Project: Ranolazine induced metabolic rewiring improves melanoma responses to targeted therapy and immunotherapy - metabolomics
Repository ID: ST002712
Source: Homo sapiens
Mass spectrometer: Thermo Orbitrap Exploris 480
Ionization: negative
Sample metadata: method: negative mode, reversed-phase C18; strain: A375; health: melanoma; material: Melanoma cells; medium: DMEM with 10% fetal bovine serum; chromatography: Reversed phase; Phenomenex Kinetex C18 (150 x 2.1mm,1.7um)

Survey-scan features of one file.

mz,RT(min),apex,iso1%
266.148,1.93,1.7e5,-
347.171,1.93,1.7e5,-
645.305,1.93,8.9e4,-
223.098,1.93,6.8e4,-
283.104,1.94,5.2e5,12
417.213,1.94,3.0e5,29
361.187,1.94,1.5e5,-
641.091,1.94,1.2e5,-
399.202,1.94,1.1e5,-
241.217,1.94,9.8e4,-
475.219,1.94,8.0e4,-
404.310,1.94,7.5e4,-
461.203,1.94,7.0e4,-
222.121,1.94,5.8e5,25
357.192,1.94,2.9e5,-
621.305,1.94,2.4e5,-
321.174,1.94,2.3e5,-
313.115,1.94,1.3e5,-
305.033,1.94,1.2e5,-
445.208,1.94,1.2e5,-
123.902,1.94,1.0e5,-
275.169,1.94,9.6e4,-
361.062,1.94,7.7e4,-
295.155,1.94,7.3e4,-
475.255,1.94,6.6e4,-
146.966,1.95,4.7e5,-
555.273,1.95,4.0e5,34
571.289,1.95,3.6e5,-
403.197,1.95,3.0e5,23
317.197,1.95,1.5e5,-
249.150,1.95,1.4e5,-
405.268,1.95,1.3e5,-
151.040,1.95,7.2e4,-
429.250,1.95,6.6e4,-
467.207,1.95,5.8e4,-
325.129,1.95,5.6e4,-
587.307,1.95,2.3e5,-
443.229,1.95,7.8e4,-
496.268,1.95,6.7e4,-
379.156,1.96,6.1e5,23
160.936,1.96,3.5e5,-
323.169,1.96,2.4e5,-
325.166,1.96,1.4e5,-
461.159,1.96,1.2e5,-
238.098,1.96,1.2e5,-
396.146,1.96,1.1e5,-
419.229,1.96,1.1e5,-
369.127,1.96,1.0e5,-
447.144,1.96,1.0e5,-
270.207,1.96,7.8e4,-
275.114,1.96,7.5e4,-
205.107,1.96,6.2e4,-
491.192,1.96,6.8e5,28
243.160,1.96,6.0e5,-
597.305,1.96,3.7e5,27
253.145,1.96,3.4e5,-
390.295,1.96,1.4e5,-
413.182,1.96,1.3e5,-
159.939,1.96,1.1e5,-
209.155,1.96,8.5e4,-
358.195,1.96,7.8e4,-
77.792,1.96,7.5e4,-
385.150,1.96,6.6e4,-
522.284,1.97,3.2e5,31
477.177,1.97,2.8e5,-
403.306,1.97,2.7e5,-
138.020,1.97,2.5e5,-
291.200,1.97,1.7e5,-
333.192,1.97,1.2e5,-
281.139,1.97,1.1e5,-
149.061,1.97,9.5e4,-
208.105,1.97,8.7e4,-
647.320,1.97,8.3e4,-
201.906,1.97,7.0e4,-
129.019,1.97,6.5e4,-
359.171,1.97,5.9e5,20
371.171,1.97,2.5e5,-
287.186,1.97,2.0e5,-
417.228,1.97,1.5e5,-
305.216,1.97,1.4e5,-
405.213,1.97,1.2e5,-
180.924,1.97,1.0e5,-
347.208,1.97,9.3e4,-
373.223,1.97,8.3e4,-
470.243,1.97,5.4e4,-
554.346,1.97,2.4e5,-
271.155,1.97,2.3e5,-
150.002,1.97,2.0e5,-
401.218,1.97,1.7e5,-
279.124,1.97,1.3e5,-
185.155,1.97,1.2e5,-
540.331,1.97,1.0e5,-
273.075,1.97,9.8e4,-
369.192,1.97,8.9e4,-
116.972,1.97,7.6e4,-
393.172,1.98,6.0e5,-
223.118,1.98,4.5e5,-
155.002,1.98,1.5e5,-
410.162,1.98,1.3e5,-
475.175,1.98,9.7e4,-
